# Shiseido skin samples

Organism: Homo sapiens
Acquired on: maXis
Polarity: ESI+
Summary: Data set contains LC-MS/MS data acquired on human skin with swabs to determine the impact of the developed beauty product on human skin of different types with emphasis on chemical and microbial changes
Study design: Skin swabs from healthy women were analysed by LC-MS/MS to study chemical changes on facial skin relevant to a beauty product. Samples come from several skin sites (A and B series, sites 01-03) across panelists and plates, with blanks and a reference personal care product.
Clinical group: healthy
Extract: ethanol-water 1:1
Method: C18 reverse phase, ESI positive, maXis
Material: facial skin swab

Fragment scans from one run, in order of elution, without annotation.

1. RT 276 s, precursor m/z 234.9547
• [124.1044,43]
• [194.9082,89]
• [198.9375,83]
• [207.0555,76]
• [228.9517,80]
• [230.9279,100]

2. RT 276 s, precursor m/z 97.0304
• [78.9964,100]

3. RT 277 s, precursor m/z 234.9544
• [149.0071,22]
• [170.9652,27]
• [198.9294,31]
• [199.0888,5]
• [212.9199,33]
• [216.0564,18]
• [216.9317,22]
• [223.9439,26]
• [225.0649,29]
• [231.9438,31]
• [234.9538,100]

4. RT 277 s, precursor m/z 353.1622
• [202.1067,15]
• [209.1159,15]
• [237.8712,14]
• [255.8715,9]
• [282.9641,9]
• [288.2068,13]
• [288.9620,13]
• [291.9016,9]
• [301.0929,15]
• [307.1209,10]
• [308.9004,10]
• [315.2746,9]
• [317.1291,10]
• [324.8793,10]
• [329.8915,9]
• [331.1303,11]
• [337.0919,17]
• [346.1334,12]
• [347.0508,11]
• [351.1208,9]
• [351.2620,19]
• [353.1584,100]

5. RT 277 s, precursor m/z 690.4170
• [87.0453,29]
• [103.0812,53]
• [117.0920,59]
• [133.0786,28]
• [147.1023,25]
• [301.0246,24]
• [349.8983,36]
• [422.8003,28]
• [462.9749,24]
• [482.7752,25]
• [498.8144,24]
• [505.8288,24]
• [533.4562,27]
• [542.7631,27]
• [562.7518,27]
• [569.5059,35]
• [585.8074,28]
• [589.2466,27]
• [591.7092,25]
• [687.4136,24]
• [687.9059,100]
• [688.1067,23]

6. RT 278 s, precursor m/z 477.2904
• [103.0773,8]
• [117.0935,5]
• [140.0962,4]
• [161.1180,4]
• [216.1263,3]
• [231.1390,3]
• [238.1437,5]
• [257.1342,3]
• [271.9330,4]
• [363.2339,3]
• [374.8185,4]
• [377.2144,3]
• [393.3317,3]
• [429.1603,3]
• [430.2810,4]
• [430.8400,3]
• [446.1733,4]
• [461.2635,4]
• [474.2810,4]
• [474.7753,15]
• [475.3046,14]
• [477.2861,100]

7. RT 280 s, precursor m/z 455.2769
• [103.0764,100]
• [117.0943,36]
• [133.0864,41]
• [158.0929,42]
• [161.1140,31]
• [180.0988,34]
• [187.1166,27]
• [227.1297,36]
• [253.9119,25]
• [284.9031,32]
• [312.3208,28]
• [334.8202,27]
• [342.8584,30]
• [359.8655,25]
• [360.7937,27]
• [377.8853,27]
• [405.9211,26]
• [426.2085,37]
• [428.9904,25]
• [433.8684,25]
• [452.9769,24]
• [453.2486,63]

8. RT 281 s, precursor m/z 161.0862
• [84.9576,41]
• [111.0527,82]
• [120.0576,97]
• [124.9789,49]
• [129.0605,86]
• [134.0155,67]
• [138.0227,35]
• [138.0655,85]
• [138.9923,59]
• [139.0297,82]
• [144.0084,22]
• [147.0179,63]
• [156.0351,100]
• [161.0850,65]

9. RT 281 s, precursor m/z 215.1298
• [105.0562,100]
• [106.0598,8]
• [123.0627,18]
• [157.9260,5]
• [174.9681,7]
• [175.9385,12]
• [184.9396,9]
• [196.9565,8]
• [197.0121,10]
• [198.0047,8]
• [200.9440,2]

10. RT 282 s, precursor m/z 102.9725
• [84.9606,100]

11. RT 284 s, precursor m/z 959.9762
• [209.0815,10]
• [397.2323,6]
• [437.1768,9]
• [461.1771,5]
• [476.1024,5]
• [510.2667,7]
• [532.7724,8]
• [561.2620,10]
• [576.9710,7]
• [650.8027,8]
• [690.7410,10]
• [721.1825,15]
• [736.3917,10]
• [748.7008,6]
• [821.7734,5]
• [823.6589,13]
• [885.1324,8]
• [926.6179,7]
• [942.9277,10]
• [957.7957,11]
• [958.4606,5]
• [959.9771,100]

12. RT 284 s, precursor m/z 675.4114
• [103.0759,32]
• [117.0933,15]
• [133.0885,34]
• [147.1070,20]
• [161.1169,26]
• [175.1287,12]
• [213.1464,12]
• [219.1584,11]
• [246.1469,11]
• [297.1762,12]
• [368.2104,13]
• [403.8210,13]
• [440.3506,12]
• [491.2945,12]
• [495.8256,12]
• [519.7950,22]
• [536.0620,15]
• [653.3458,11]
• [669.5349,12]
• [672.3992,58]
• [672.9200,70]
• [673.4197,100]

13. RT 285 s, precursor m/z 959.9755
• [294.9073,15]
• [370.0683,8]
• [423.2313,6]
• [436.1394,6]
• [482.0173,7]
• [486.2269,6]
• [513.6244,12]
• [585.2936,5]
• [614.2347,14]
• [628.1603,11]
• [686.1757,8]
• [713.3129,9]
• [726.1580,12]
• [762.7003,6]
• [763.4290,17]
• [764.6840,9]
• [768.6238,20]
• [800.4481,6]
• [865.5880,10]
• [870.8082,6]
• [955.8018,9]
• [959.9802,100]

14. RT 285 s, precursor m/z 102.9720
• [84.9613,100]
• [88.0212,21]
• [94.9903,33]

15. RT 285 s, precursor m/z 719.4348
• [103.0770,3]
• [103.0998,3]
• [104.0821,3]
• [133.0852,3]
• [135.1012,3]
• [161.1159,4]
• [279.1721,3]
• [295.8838,3]
• [405.2341,3]
• [452.3095,3]
• [507.8607,3]
• [577.3757,3]
• [613.3680,3]
• [666.2440,3]
• [683.4610,3]
• [704.0341,3]
• [716.4187,3]
• [716.9453,6]
• [717.4352,4]
• [717.4939,3]
• [717.9061,3]
• [719.4274,100]

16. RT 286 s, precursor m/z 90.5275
• [79.0199,84]
• [88.0267,100]
• [88.5266,65]

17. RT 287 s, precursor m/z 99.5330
• [79.0175,62]
• [82.0156,16]
• [87.9887,12]
• [88.0245,100]
• [96.0104,18]
• [97.0096,19]
• [97.0290,79]

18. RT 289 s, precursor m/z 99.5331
• [79.1052,13]
• [88.5282,46]
• [90.5271,30]
• [97.0262,100]

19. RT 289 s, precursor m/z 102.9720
• [79.0181,23]
• [84.9602,83]
• [88.0221,100]
• [91.0278,41]
• [100.0338,20]
• [102.9684,31]

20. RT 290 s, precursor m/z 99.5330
• [79.0092,3]
• [80.9980,20]
• [88.0245,100]
• [97.0312,55]

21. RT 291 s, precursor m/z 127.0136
• [77.3949,23]
• [118.0051,100]

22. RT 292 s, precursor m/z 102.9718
• [84.9594,82]
• [88.0064,9]
• [88.0246,33]
• [97.0287,100]

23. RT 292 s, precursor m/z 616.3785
• [89.0614,2]
• [89.0797,1]
• [103.0754,7]
• [117.0912,4]
• [133.0879,6]
• [147.1016,3]
• [161.1173,2]
• [189.1395,1]
• [191.1263,4]
• [221.0684,1]
• [263.1662,1]
• [271.9267,1]
• [310.8786,1]
• [337.0099,1]
• [361.2095,1]
• [405.1569,1]
• [513.2027,1]
• [611.3626,1]
• [613.3693,4]
• [613.8873,7]
• [614.3932,5]
• [616.3703,100]

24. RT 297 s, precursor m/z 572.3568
• [89.0713,79]
• [103.0795,66]
• [112.0509,69]
• [131.0710,85]
• [172.1068,80]
• [177.1108,87]
• [226.1290,83]
• [262.9173,68]
• [283.8994,85]
• [295.8322,68]
• [319.0486,62]
• [345.2769,100]
• [408.3778,77]
• [468.8351,65]
• [495.2607,62]
• [512.1129,80]
• [517.1837,66]
• [540.2657,62]
• [545.6770,99]
• [565.3278,73]
• [569.8494,84]
• [570.3536,64]

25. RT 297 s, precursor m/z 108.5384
• [87.0051,18]
• [88.0236,100]
• [89.9632,24]
• [91.0292,15]
• [97.0328,66]

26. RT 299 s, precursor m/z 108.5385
• [79.0170,86]
• [88.0302,100]
• [89.9660,74]
• [90.9515,73]
• [95.0291,31]

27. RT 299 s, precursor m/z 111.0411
• [88.0251,100]
• [88.0595,8]
• [90.8943,11]
• [91.0269,98]

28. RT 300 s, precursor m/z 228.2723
• [135.0797,3]
• [139.1460,2]
• [150.9158,3]
• [209.9595,2]
• [218.9300,2]
• [228.2687,100]

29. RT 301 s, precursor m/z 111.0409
• [87.0038,38]
• [88.0232,22]
• [90.0056,17]
• [91.0557,15]
• [97.0313,100]
• [100.0300,20]

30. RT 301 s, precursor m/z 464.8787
• [102.0675,21]
• [103.0777,33]
• [131.0021,21]
• [133.0879,33]
• [158.0917,45]
• [177.1133,35]
• [179.1001,28]
• [269.9190,21]
• [271.8144,25]
• [316.8411,22]
• [325.8336,28]
• [332.8730,28]
• [363.7089,22]
• [366.7794,23]
• [369.3686,26]
• [374.8147,23]
• [386.9027,25]
• [392.8420,22]
• [410.8406,49]
• [428.8494,34]
• [446.8598,100]
• [447.8654,21]

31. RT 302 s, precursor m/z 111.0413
• [79.9115,13]
• [88.0280,44]
• [91.0278,82]
• [96.0106,83]
• [97.0298,100]
• [99.0139,69]
• [100.0311,96]

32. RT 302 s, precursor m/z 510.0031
• [90.0681,16]
• [103.0774,100]
• [124.0798,18]
• [133.0874,28]
• [147.1006,54]
• [161.1221,18]
• [173.1181,17]
• [187.1167,22]
• [191.1343,29]
• [205.1477,22]
• [221.1115,16]
• [221.1437,16]
• [233.0853,17]
• [267.1725,22]
• [334.1873,20]
• [359.8824,21]
• [419.2458,17]
• [431.2342,16]
• [498.4913,24]
• [507.2963,18]
• [507.4992,50]
• [508.0008,49]

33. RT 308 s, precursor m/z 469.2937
• [103.0761,11]
• [147.1046,4]
• [173.1205,6]
• [187.1129,5]
• [223.1437,7]
• [240.1102,5]
• [247.0873,6]
• [277.0987,5]
• [295.8520,5]
• [323.3834,8]
• [345.1896,5]
• [370.8925,5]
• [379.3519,4]
• [397.8245,4]
• [419.0031,8]
• [434.2270,4]
• [441.3328,5]
• [441.5025,6]
• [466.2797,11]
• [466.7778,17]
• [467.2793,7]
• [469.2872,100]

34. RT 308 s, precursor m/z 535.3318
• [129.0918,6]
• [158.0983,5]
• [180.1086,4]
• [210.1158,5]
• [253.9119,5]
• [264.9096,5]
• [271.9370,6]
• [297.3537,5]
• [331.8989,5]
• [376.8184,4]
• [380.8429,4]
• [402.3178,5]
• [436.7195,4]
• [449.2079,4]
• [513.0172,4]
• [520.9280,6]
• [524.8007,5]
• [527.5084,5]
• [532.3139,7]
• [532.8177,5]
• [533.3229,16]
• [535.3267,100]

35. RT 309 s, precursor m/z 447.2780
• [103.0788,9]
• [109.0990,10]
• [117.0967,13]
• [191.1297,10]
• [242.9273,10]
• [245.9128,16]
• [262.9145,12]
• [263.9211,19]
• [271.9239,40]
• [273.8873,10]
• [335.0660,10]
• [344.8203,9]
• [350.8671,9]
• [375.1617,9]
• [419.8726,10]
• [421.5036,10]
• [425.9178,12]
• [428.8694,21]
• [444.7684,40]
• [445.2760,17]
• [445.3771,17]
• [447.2769,100]

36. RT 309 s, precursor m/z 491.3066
• [103.0792,14]
• [209.1288,7]
• [232.9373,12]
• [233.9318,10]
• [245.8683,7]
• [254.9301,7]
• [265.1057,7]
• [299.1742,8]
• [314.8463,9]
• [369.8435,9]
• [369.8747,10]
• [385.8484,12]
• [400.7778,12]
• [409.4903,12]
• [418.2097,7]
• [422.2272,10]
• [425.1592,10]
• [475.9227,8]
• [488.2731,8]
• [488.3830,7]
• [488.7932,9]
• [491.3014,100]

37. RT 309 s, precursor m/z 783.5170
• [131.1149,2]
• [213.9161,2]
• [217.1999,2]
• [219.0504,2]
• [254.9913,2]
• [311.0103,2]
• [419.2734,2]
• [421.3459,2]
• [447.8473,3]
• [487.7734,4]
• [546.7753,2]
• [602.3047,2]
• [634.2092,2]
• [662.9559,2]
• [726.7031,2]
• [727.6482,3]
• [729.0448,2]
• [748.1871,2]
• [755.2390,3]
• [768.9458,3]
• [780.5319,2]
• [783.5096,100]

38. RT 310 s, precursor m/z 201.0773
• [150.9927,7]
• [177.9832,6]
• [193.9424,8]
• [201.0745,100]

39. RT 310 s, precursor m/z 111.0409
• [74.9759,37]
• [79.0160,49]
• [87.0046,100]
• [88.0229,51]
• [97.0272,95]

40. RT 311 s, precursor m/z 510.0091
• [103.0757,43]
• [117.0870,32]
• [133.0960,27]
• [147.0999,34]
• [202.1112,28]
• [207.0522,24]
• [230.1042,29]
• [247.9182,24]
• [341.1561,26]
• [358.9712,26]
• [369.8738,24]
• [413.2743,37]
• [418.7389,39]
• [434.8071,25]
• [452.7825,27]
• [479.2227,25]
• [479.4406,30]
• [491.8579,25]
• [493.2806,27]
• [507.5037,100]
• [507.8181,40]
• [508.3890,28]

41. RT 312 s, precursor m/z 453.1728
• [103.0761,3]
• [133.0839,3]
• [147.1021,3]
• [184.9378,6]
• [196.0930,3]
• [201.1630,3]
• [224.1133,4]
• [239.1439,3]
• [266.8951,4]
• [303.3604,3]
• [310.9066,3]
• [332.8445,3]
• [342.7880,3]
• [368.8591,3]
• [389.2003,4]
• [389.8632,3]
• [403.0397,5]
• [405.8077,3]
• [410.8754,3]
• [428.8437,3]
• [437.1884,3]
• [453.1671,100]

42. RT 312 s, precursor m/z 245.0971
• [91.0533,6]
• [108.0889,5]
• [124.9898,9]
• [134.9993,5]
• [142.0453,8]
• [156.0433,9]
• [169.0481,18]
• [169.1238,8]
• [171.0269,9]
• [178.0562,11]
• [187.9012,8]
• [197.1137,7]
• [203.0266,5]
• [218.0317,5]
• [219.0428,6]
• [221.0287,4]
• [227.1793,8]
• [235.0835,5]
• [236.0874,21]
• [236.7627,6]
• [239.0848,6]
• [245.0990,100]

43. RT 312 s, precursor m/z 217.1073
• [137.9246,8]
• [174.9725,5]
• [194.9639,8]
• [195.1211,5]
• [198.9933,7]
• [217.1061,100]

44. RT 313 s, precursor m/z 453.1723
• [85.0711,9]
• [95.0869,13]
• [117.0873,10]
• [202.9519,10]
• [210.0965,11]
• [280.9245,21]
• [281.1153,12]
• [289.9317,10]
• [290.1574,9]
• [301.0960,11]
• [332.8599,19]
• [365.2871,9]
• [369.3779,10]
• [377.8658,12]
• [380.8463,10]
• [395.9080,13]
• [410.2795,12]
• [412.7670,12]
• [438.3380,9]
• [451.2210,9]
• [451.3191,9]
• [453.1696,100]

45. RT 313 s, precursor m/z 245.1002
• [115.9790,31]
• [135.0885,25]
• [160.2087,3]
• [183.9071,24]
• [205.1427,5]
• [209.0981,6]
• [210.7780,27]
• [213.9279,32]
• [214.1446,42]
• [223.1481,23]
• [230.0951,20]
• [236.0950,26]
• [237.8305,5]
• [245.0995,100]

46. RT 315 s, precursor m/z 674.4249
• [103.0755,16]
• [117.0903,22]
• [133.0871,15]
• [147.1020,77]
• [177.1583,20]
• [213.1135,18]
• [231.1464,19]
• [249.1691,19]
• [292.1703,16]
• [293.1916,16]
• [318.1991,17]
• [366.2594,16]
• [455.1477,16]
• [486.8375,17]
• [558.3209,18]
• [572.3701,16]
• [596.4174,16]
• [607.3604,16]
• [671.3995,24]
• [671.9217,61]
• [672.3930,17]
• [672.4405,100]

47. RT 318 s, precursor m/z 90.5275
• [79.0246,33]
• [82.5395,39]
• [88.0211,100]
• [90.5266,32]

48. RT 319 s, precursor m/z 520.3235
• [91.0631,3]
• [103.0794,9]
• [117.0917,9]
• [131.1051,3]
• [147.1002,7]
• [161.1206,7]
• [223.1550,3]
• [243.9411,5]
• [267.1763,3]
• [343.3922,3]
• [373.2273,4]
• [395.4853,3]
• [485.4716,3]
• [498.4966,4]
• [504.8258,3]
• [507.5050,6]
• [516.5041,4]
• [517.3171,15]
• [517.8184,11]
• [517.8629,5]
• [518.3190,4]
• [520.3242,100]

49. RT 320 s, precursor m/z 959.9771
• [167.0746,8]
• [249.0558,9]
• [250.1384,11]
• [271.9155,8]
• [288.1638,7]
• [366.2993,8]
• [393.3154,6]
• [532.2374,10]
• [658.7267,8]
• [673.2850,6]
• [675.0651,8]
• [689.2099,6]
• [696.0698,7]
• [720.6711,14]
• [864.5844,6]
• [873.5768,6]
• [884.9380,7]
• [892.6039,10]
• [894.7735,6]
• [898.0878,9]
• [956.6058,10]
• [959.9641,100]

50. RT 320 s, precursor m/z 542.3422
• [103.0745,78]
• [117.0943,63]
• [131.1073,50]
• [133.0860,90]
• [143.0840,47]
• [158.0891,46]
• [177.1139,90]
• [187.1111,56]
• [194.1192,100]
• [216.1335,48]
• [231.1394,58]
• [239.1440,53]
• [263.2163,61]
• [369.8857,61]
• [451.5066,56]
• [461.2630,48]
• [496.4585,56]
• [524.7827,52]
• [539.3149,90]
• [539.8190,66]
• [539.8524,79]
• [540.3539,61]

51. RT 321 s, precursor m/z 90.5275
• [79.0145,52]
• [79.5205,45]
• [88.0241,100]

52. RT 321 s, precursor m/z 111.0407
• [79.0161,39]
• [90.5267,100]
• [91.0306,35]
• [98.0290,9]
• [98.5143,38]
• [99.5280,7]

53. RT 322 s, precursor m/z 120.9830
• [84.9596,100]
• [85.9640,7]
• [102.9683,41]
• [104.0049,7]
• [120.9810,43]

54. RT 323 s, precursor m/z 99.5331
• [79.0243,14]
• [79.9261,4]
• [88.0241,100]
• [96.0124,3]
• [97.0305,54]

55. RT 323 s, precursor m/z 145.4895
• [102.9679,24]
• [110.9587,37]
• [115.9666,41]
• [124.9725,47]
• [126.9905,28]
• [128.9697,27]
• [133.9765,33]
• [134.9739,9]
• [142.9842,100]

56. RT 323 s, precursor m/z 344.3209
• [163.0824,19]
• [171.0063,12]
• [225.2216,13]
• [239.9455,19]
• [257.1357,4]
• [260.8724,12]
• [261.8777,27]
• [278.2819,34]
• [290.8872,12]
• [291.2612,3]
• [292.3293,15]
• [295.8911,11]
• [306.2902,11]
• [308.2919,100]
• [308.9006,28]
• [309.3047,15]
• [315.9109,17]
• [325.2621,16]
• [326.3011,32]
• [326.9150,19]
• [327.6718,18]
• [344.3196,40]

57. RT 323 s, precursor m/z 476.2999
• [103.0752,13]
• [103.0975,10]
• [117.0912,24]
• [138.0966,12]
• [158.0920,12]
• [161.1276,14]
• [191.1221,14]
• [208.7899,13]
• [209.1279,12]
• [223.9994,10]
• [265.0902,15]
• [304.0075,12]
• [318.2110,11]
• [358.8596,10]
• [359.2010,11]
• [389.3787,10]
• [389.8836,12]
• [392.1656,11]
• [418.3344,13]
• [429.2347,12]
• [466.8434,10]
• [476.2949,100]

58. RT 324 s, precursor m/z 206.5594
• [105.0340,100]
• [124.0396,18]
• [125.9863,11]
• [152.9527,14]
• [187.0314,14]
• [188.9682,15]
• [195.0482,12]
• [197.0138,32]

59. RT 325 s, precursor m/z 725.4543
• [103.0781,5]
• [117.0929,7]
• [147.1001,5]
• [211.1047,4]
• [236.1530,3]
• [295.1320,3]
• [300.2867,3]
• [364.2366,3]
• [432.6997,3]
• [450.8726,3]
• [455.4823,3]
• [518.2365,3]
• [536.8063,3]
• [540.1091,3]
• [548.7914,3]
• [556.7001,5]
• [558.2734,3]
• [572.1048,3]
• [659.4001,3]
• [722.9765,7]
• [723.4520,6]
• [725.4510,100]

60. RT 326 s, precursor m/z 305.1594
• [84.9661,10]
• [131.0842,9]
• [220.8670,5]
• [268.9222,4]
• [270.8982,4]
• [284.8460,5]
• [286.9424,7]
• [303.1394,13]
• [305.1596,100]

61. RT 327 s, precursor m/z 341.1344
• [136.9179,36]
• [154.9332,27]
• [190.9511,62]
• [192.9496,19]
• [208.9560,17]
• [209.0875,8]
• [211.0633,19]
• [215.8862,21]
• [256.8843,16]
• [259.8724,25]
• [265.0208,12]
• [280.2630,33]
• [304.9232,23]
• [313.8946,38]
• [316.8872,19]
• [323.1174,18]
• [323.2169,31]
• [325.2549,25]
• [330.8911,26]
• [339.2548,17]
• [339.2906,19]
• [341.1388,100]

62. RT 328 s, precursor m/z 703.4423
• [161.1232,9]
• [189.1143,7]
• [209.1396,7]
• [235.0400,9]
• [239.0923,7]
• [373.8604,8]
• [382.8342,11]
• [393.0720,7]
• [453.2426,7]
• [466.2760,7]
• [521.3101,7]
• [569.4108,7]
• [571.9822,7]
• [579.6994,8]
• [588.7890,8]
• [589.0380,8]
• [626.3651,9]
• [627.3928,8]
• [700.9476,19]
• [701.3961,7]
• [701.4410,11]
• [703.4343,100]

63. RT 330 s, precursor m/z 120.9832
• [84.9606,100]
• [85.9644,13]
• [87.0242,2]
• [102.0130,10]
• [102.9706,83]
• [120.9812,24]
